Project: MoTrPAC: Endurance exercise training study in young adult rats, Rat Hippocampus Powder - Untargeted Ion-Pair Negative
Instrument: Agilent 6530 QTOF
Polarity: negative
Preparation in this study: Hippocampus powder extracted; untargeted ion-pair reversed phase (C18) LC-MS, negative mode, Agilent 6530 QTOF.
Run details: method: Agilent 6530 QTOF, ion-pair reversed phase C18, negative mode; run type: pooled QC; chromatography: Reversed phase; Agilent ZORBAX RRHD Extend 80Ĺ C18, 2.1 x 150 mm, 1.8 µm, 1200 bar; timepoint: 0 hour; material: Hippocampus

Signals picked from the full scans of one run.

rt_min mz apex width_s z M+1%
2.34 572.209 1.3e3 6 - -
2.34 540.239 1.1e3 6 - -
2.34 796.248 1.1e3 7 - -
2.34 624.242 9.9e2 15 - -
2.34 462.230 9.9e2 5 - -
2.36 601.359 3.2e3 7 - -
2.36 708.313 2.9e3 10 - -
2.36 589.320 2.9e3 8 - -
2.36 748.418 2.8e3 5 - -
2.36 454.215 2.7e3 6 - -
2.36 460.237 2.3e3 7 - -
2.36 677.343 2.3e3 8 - -
2.36 607.291 2.2e3 6 - -
2.36 379.176 2.1e3 8 - -
2.36 879.361 1.7e3 7 - -
2.36 359.150 1.7e3 14 - -
2.36 512.227 1.7e3 9 - -
2.36 612.202 1.6e3 8 - -
2.36 728.283 1.6e3 8 - -
2.36 594.339 1.5e3 5 - -
2.36 582.179 1.5e3 5 - -
2.36 717.258 1.4e3 7 - -
2.36 454.300 1.4e3 5 - -
2.36 815.268 1.4e3 7 - -
2.36 423.084 1.3e3 9 - -
2.36 611.309 1.2e3 7 - -
2.36 615.309 1.2e3 5 - -
2.36 694.211 1.1e3 8 - -
2.36 855.370 1.1e3 6 - -
2.36 609.289 1.1e3 4 - -
2.36 759.250 1.1e3 6 - -
2.36 683.264 1.1e3 13 - -
2.36 1026.420 1.0e3 6 - -
2.36 583.300 8.9e2 5 - -
2.37 564.183 3.6e3 8 - -
2.37 365.170 3.5e3 10 - -
2.37 720.267 3.3e3 7 1 40
2.37 283.164 3.2e3 10 - -
2.37 295.205 2.7e3 9 - -
2.37 613.313 2.6e3 6 - -
2.37 726.287 2.6e3 9 - -
2.37 565.189 2.3e3 7 - -
2.37 573.211 2.3e3 7 - -
2.37 558.162 2.2e3 9 - -
2.37 487.090 2.0e3 8 - -
2.37 436.096 1.8e3 13 - -
2.37 742.396 1.7e3 6 - -
2.37 754.435 1.7e3 6 - -
2.37 561.254 1.6e3 9 - -
2.37 536.219 1.6e3 8 - -
2.37 760.366 1.4e3 6 - -
2.37 541.129 1.3e3 12 - -
2.37 861.389 1.3e3 7 - -
2.37 523.156 1.3e3 27 - -
2.37 646.182 1.3e3 10 - -
2.37 594.232 1.3e3 7 - -
2.37 623.132 1.3e3 24 - -
2.37 695.316 1.2e3 6 - -
2.37 873.347 1.2e3 9 - -
2.37 682.255 1.2e3 10 - -
2.37 881.358 1.2e3 5 - -
2.37 790.318 1.2e3 9 - -
2.37 427.069 1.1e3 5 - -
2.37 418.131 1.0e3 7 - -
2.37 693.311 1.0e3 5 - -
2.37 871.330 1.0e3 6 - -
2.37 383.142 9.9e2 9 - -
2.37 830.420 9.9e2 7 - -
2.37 691.293 9.9e2 6 - -
2.37 447.278 9.5e2 6 - -
2.37 867.406 9.4e2 7 - -
2.37 594.128 8.9e2 13 - -
2.39 549.216 3.8e3 9 - -
2.39 518.246 3.7e3 10 - -
2.39 430.224 3.2e3 6 - -
2.39 702.295 3.0e3 9 1 38
2.39 561.169 2.6e3 13 - -
2.39 130.088 2.1e3 9 - -
2.39 671.323 2.0e3 8 - -
2.39 563.174 1.9e3 8 - -
2.39 606.270 1.8e3 13 - -
2.39 453.195 1.7e3 12 - -
2.39 493.110 1.7e3 15 - -
2.39 723.275 1.4e3 6 - -
2.39 714.248 1.4e3 6 - -
2.39 571.198 1.3e3 11 - -
2.39 771.298 1.3e3 10 - -
2.39 594.227 1.2e3 16 - -
2.39 655.215 1.1e3 11 - -
2.39 718.249 1.1e3 5 - -
2.39 725.280 1.1e3 9 - -
2.39 802.269 1.1e3 9 - -
2.39 645.169 1.0e3 5 - -
2.39 617.330 1.0e3 5 - -
2.39 696.275 9.2e2 9 - -
2.39 650.194 9.1e2 7 - -
2.39 459.123 8.8e2 17 - -
2.41 524.266 3.7e3 10 - -
2.41 478.143 3.0e3 14 - -
2.41 540.044 1.8e3 14 - -
2.41 625.200 1.6e3 10 - -
2.41 430.076 1.6e3 12 - -
2.41 618.221 1.6e3 21 - -
2.41 494.108 1.5e3 9 - -
2.41 653.202 1.2e3 13 - -
2.41 530.199 1.1e3 7 - -
2.41 713.223 1.0e3 7 - -
2.42 631.220 2.8e3 12 - -
2.42 600.250 2.1e3 11 - -
2.42 484.162 1.7e3 15 - -
2.42 637.239 1.5e3 11 - -
2.42 472.126 1.4e3 13 - -
2.42 342.988 1.3e3 11 - -
2.42 700.228 1.3e3 19 - -
2.42 441.153 1.2e3 13 - -
2.42 559.161 1.1e3 12 - -
2.42 141.017 1.1e3 19 - -
2.42 578.121 9.5e2 5 - -
2.42 622.241 9.3e2 7 - -
2.42 687.163 9.3e2 10 - -
2.42 523.059 9.2e2 14 - -
2.44 649.196 1.9e3 12 - -
2.44 560.149 1.9e3 9 - -
2.44 651.189 1.5e3 13 - -
2.44 576.109 1.4e3 8 - -
2.44 536.058 1.3e3 13 - -
2.44 643.172 1.2e3 12 - -
2.44 788.249 9.8e2 10 - -
2.46 509.114 1.9e3 7 - -
2.46 554.129 1.8e3 14 - -
2.46 423.034 1.6e3 12 - -
2.46 543.050 1.5e3 9 - -
2.46 360.999 1.5e3 16 - -
2.46 470.056 1.5e3 13 - -
2.46 534.083 1.3e3 14 - -
2.46 582.125 9.5e2 7 - -
2.47 359.004 2.0e3 21 - -
2.47 134.048 1.9e3 9 - -
2.47 218.111 1.3e3 22 - -
2.47 441.007 1.3e3 9 - -
2.47 546.040 1.1e3 12 - -
2.49 401.051 1.4e3 6 - -
2.49 572.100 1.1e3 10 - -
2.49 132.924 1.0e3 8 - -
2.49 1079.942 9.3e2 15 - -
2.51 505.036 1.4e3 10 - -
2.51 452.083 1.4e3 25 - -
2.51 634.059 1.1e3 9 - -
2.52 552.059 1.1e3 10 - -
2.54 130.945 2.4e3 32 - -
2.54 458.103 1.4e3 9 - -
2.54 628.042 1.2e3 13 - -
2.56 558.965 1.0e3 25 - -
2.57 217.004 2.0e3 10 - -
2.59 538.996 1.2e3 9 - -
2.62 474.968 1.1e3 33 - -
2.67 674.945 9.8e2 16 - -
2.71 216.854 2.1e3 38 - -
2.71 574.947 1.1e3 23 - -
2.77 516.952 9.9e2 17 - -
2.79 656.958 1.0e3 7 - -
2.82 556.972 1.3e3 31 - -
2.94 129.061 1.3e3 12 - -
3.01 966.001 9.7e2 24 - -
3.09 480.986 1.2e3 27 - -
3.11 516.956 1.2e3 36 - -
3.14 199.852 9.1e2 27 - -
3.17 158.939 4.1e3 24 - -
3.17 616.918 8.9e2 7 - -
3.19 598.958 1.3e3 22 - -
3.24 217.003 1.6e3 31 - -
3.24 374.993 9.4e2 29 - -
3.25 511.953 9.3e2 30 - -
3.27 574.952 9.0e2 5 - -
3.29 498.983 1.1e3 44 - -
3.29 558.962 1.1e3 25 - -
3.34 504.999 1.1e3 39 - -
3.37 102.976 1.7e3 30 - -
3.37 580.986 9.9e2 44 - -
3.37 574.944 9.7e2 4 - -
3.40 529.923 1.1e3 25 - -
3.44 134.895 2.0e3 13 - -
3.44 605.911 8.9e2 26 - -
3.45 118.925 9.9e2 11 - -
3.49 957.966 1.2e3 20 - -
3.50 160.062 9.1e2 5 - -
3.52 425.064 2.5e3 6 - -
3.52 589.069 2.4e3 5 - -
3.52 440.028 2.1e3 6 1 38
3.52 507.066 2.0e3 6 - -
3.52 1079.941 1.4e3 16 1 37
3.52 957.972 9.5e2 13 - -
3.54 633.123 3.1e3 4 - -
3.54 591.074 2.6e3 5 - -
3.54 847.197 2.4e3 6 1 68
3.54 841.183 2.2e3 4 1 32
3.54 639.139 1.8e3 4 - -
3.54 465.017 1.7e3 6 - -
3.54 715.125 1.6e3 5 - -
3.54 475.993 1.1e3 5 - -
3.54 1034.990 9.1e2 12 - -
3.54 431.080 8.8e2 6 - -
3.55 825.216 3.9e3 5 - -
3.55 588.064 3.3e3 5 - -
3.55 443.034 2.9e3 7 1 18
3.55 803.234 2.2e3 8 1 50
3.55 117.929 1.2e3 10 - -
3.55 657.061 1.2e3 6 - -
3.55 406.990 1.2e3 5 - -
3.55 593.071 1.2e3 4 - -
3.55 349.077 9.5e2 5 - -
3.55 135.031 9.2e2 9 - -
3.57 635.078 1.4e3 6 - -
3.57 385.008 1.1e3 7 - -
3.57 742.135 9.1e2 4 - -
3.59 436.109 3.7e3 7 1 29
3.59 636.075 2.4e3 4 1 40
3.59 467.038 1.9e3 4 - -
3.59 726.170 1.4e3 8 1 57
3.59 911.166 1.2e3 5 - -
3.59 639.080 1.2e3 12 - -
3.59 988.230 1.0e3 4 - -
3.59 824.079 1.0e3 4 - -
3.60 907.164 1.2e3 4 - -
3.62 353.029 1.4e3 14 - -
3.62 617.101 1.1e3 17 - -
3.64 349.019 1.9e3 18 - -
3.67 246.972 3.9e3 21 1 29
3.67 315.080 1.6e3 32 - -
3.67 704.187 1.2e3 13 - -
3.69 216.962 2.0e3 18 - -
3.69 346.011 1.5e3 17 - -
3.69 619.097 1.0e3 12 - -
3.70 100.934 3.4e3 20 - -
3.72 227.961 3.8e3 20 - -
3.74 165.960 1.6e3 6 - -
3.74 1067.043 1.3e3 11 1 43
3.74 228.963 1.2e3 11 - -
3.74 185.972 1.2e3 18 - -
3.74 347.017 9.3e2 21 - -
3.75 1067.049 1.1e3 12 1 50
3.77 202.983 1.1e3 22 - -
3.77 332.050 1.0e3 16 - -
3.80 98.025 1.6e3 14 - -
3.80 101.932 1.1e3 4 - -
3.80 478.101 1.0e3 18 - -
3.80 293.099 8.8e2 7 - -
3.84 181.976 1.6e3 15 - -
3.84 243.977 1.5e3 16 - -
3.85 133.924 1.4e3 16 - -
3.92 678.064 1.2e3 30 - -
3.94 522.062 9.4e2 10 - -
3.97 337.062 1.6e3 9 - -
3.99 515.045 1.5e3 14 - -
4.00 700.046 1.1e3 21 1 46
4.04 706.061 1.1e3 8 - -
4.04 909.034 8.8e2 10 1 92
4.05 429.138 1.6e3 15 1 31
4.05 1079.941 1.3e3 19 - -
4.05 693.029 9.4e2 14 - -
4.07 885.048 9.1e2 10 - -
4.10 722.029 9.4e2 12 - -
4.15 158.939 1.9e3 8 - -
4.15 216.855 1.5e3 5 - -
4.17 698.213 9.8e2 5 - -
4.22 415.122 9.4e2 9 - -
4.24 318.987 1.7e3 9 - -
4.25 317.981 1.1e3 13 - -
4.27 125.966 3.8e3 9 1 17
4.27 116.927 3.4e3 11 - -
4.27 320.988 2.0e3 8 - -
4.27 113.926 1.2e3 9 - -
4.27 169.955 1.0e3 10 - -
4.27 442.068 9.9e2 18 - -
4.27 141.982 9.5e2 7 - -
4.29 100.934 4.1e3 8 - -
4.29 436.052 4.1e3 10 1 14
4.29 133.923 1.6e3 7 - -
4.29 643.983 1.1e3 8 1 46
4.29 1053.033 1.0e3 7 - -
4.29 88.041 9.6e2 6 - -
4.29 322.983 9.4e2 11 - -
4.30 622.002 1.4e3 11 - -
4.30 303.014 1.4e3 10 - -
4.30 636.966 9.0e2 9 - -
4.32 472.998 9.6e2 15 - -
4.42 498.174 2.1e3 11 - -
4.44 365.135 1.7e3 11 - -
4.50 216.854 1.1e3 29 - -
4.57 337.025 9.9e2 6 - -
4.59 99.926 2.0e3 6 - -
4.60 442.080 9.9e2 9 - -
4.62 451.114 1.2e3 8 - -
4.65 199.851 1.2e3 15 - -
4.65 134.895 1.1e3 36 - -
4.67 102.976 2.2e3 24 - -
4.69 158.939 4.0e3 45 - -
4.69 118.925 1.6e3 20 - -
4.69 117.929 9.2e2 38 - -
4.70 159.940 9.8e2 38 - -
4.87 383.115 1.7e3 10 - -
4.88 796.207 9.5e2 17 - -
4.90 871.221 8.8e2 10 - -
4.92 601.039 1.2e3 10 - -
4.93 645.088 1.7e3 16 - -
4.93 997.189 1.6e3 10 1 33
4.93 234.976 1.1e3 18 - -
4.95 569.103 3.2e3 13 1 33
4.95 975.208 3.1e3 11 1 31
4.95 660.053 1.4e3 14 - -
4.95 634.153 1.2e3 16 - -
4.95 627.018 1.0e3 18 - -
5.00 603.041 1.1e3 15 - -
5.00 600.032 9.1e2 14 - -
5.03 141.017 9.2e2 28 - -
5.10 762.209 1.3e3 8 - -
5.12 425.081 2.1e3 10 1 44
5.18 217.003 1.1e3 5 - -
5.20 130.945 2.1e3 19 - -
5.20 115.920 1.1e3 7 - -
5.23 165.041 9.9e2 19 - -
5.23 529.926 9.1e2 7 - -
5.27 544.979 2.0e3 12 1 41
5.27 467.036 1.6e3 8 - -
5.27 543.021 1.4e3 6 - -
5.28 891.113 3.4e3 7 1 30
5.28 913.094 1.2e3 12 1 50
5.28 558.993 9.4e2 10 - -
5.30 333.060 2.1e3 8 - -
5.32 779.120 2.4e3 6 1 27
5.32 557.986 1.5e3 9 - -
5.33 446.057 2.2e3 13 1 33
5.33 634.001 1.8e3 8 1 48
5.33 603.072 1.7e3 8 - -
5.35 463.024 2.5e3 6 1 22
5.37 957.970 3.4e3 5 - -
5.37 1122.963 2.6e3 4 - -
5.37 805.985 1.7e3 5 - -
5.37 1062.016 1.7e3 4 - -
5.37 241.012 1.5e3 6 - -
5.37 709.052 9.5e2 5 - -
5.38 687.073 1.7e3 6 - -
5.40 481.998 1.1e3 8 - -
5.40 335.980 9.3e2 12 - -
5.42 293.049 1.4e3 8 - -
5.45 515.058 1.8e3 5 - -
5.45 741.077 1.2e3 5 - -
5.47 719.099 2.6e3 7 1 33
5.47 1170.067 2.1e3 5 1 72
5.47 811.085 1.0e3 4 - -
5.47 1015.126 9.2e2 6 - -
5.48 1040.038 2.8e3 28 - -
5.48 993.142 2.4e3 5 1 38
5.48 1133.123 2.2e3 5 1 40
5.48 1033.988 2.0e3 3 - -
5.48 865.092 1.9e3 6 - -
5.48 668.990 1.4e3 6 1 46
5.48 721.069 1.3e3 5 - -
5.48 896.021 1.3e3 7 1 69
5.48 877.051 1.1e3 5 - -
5.50 874.040 3.7e3 5 1 63
5.50 431.057 2.5e3 8 - -
5.50 859.078 2.0e3 6 1 46
5.50 461.987 1.8e3 11 - -
5.50 1139.137 1.8e3 5 1 46
5.50 1155.102 1.8e3 5 - -
5.50 645.051 1.4e3 5 - -
5.50 1173.071 1.1e3 4 - -
5.50 607.103 1.0e3 7 - -
5.50 536.138 9.7e2 8 - -
5.50 603.004 9.4e2 4 - -
5.52 158.940 2.7e3 6 - -
5.52 281.081 1.4e3 9 - -
5.52 182.014 1.4e3 4 - -
5.53 578.126 1.4e3 5 - -
5.57 517.974 1.1e3 5 - -
5.57 940.001 9.9e2 25 - -
5.60 496.023 1.6e3 7 - -
5.60 382.030 1.3e3 5 - -
5.62 439.042 2.8e3 6 1 27
5.62 455.037 1.0e3 7 - -
5.62 467.041 9.9e2 6 - -
5.62 525.036 8.9e2 4 - -
5.63 210.044 2.7e3 6 - -
5.63 59.014 1.6e3 8 - -
5.63 589.106 1.3e3 5 1 48
5.63 782.094 1.1e3 7 - -
5.63 843.032 9.7e2 9 - -
5.63 165.040 9.0e2 8 - -
5.63 669.021 8.8e2 9 - -
5.65 523.030 4.2e3 6 - -
5.65 493.017 3.9e3 9 - -
5.65 326.111 3.3e3 8 - -
5.65 189.004 2.2e3 8 - -
5.65 598.098 2.1e3 6 1 48
5.65 262.093 1.7e3 6 - -
5.65 668.103 1.2e3 4 - -
5.65 690.020 1.2e3 5 - -
5.65 251.050 8.9e2 16 - -
5.67 142.999 2.3e3 7 - -
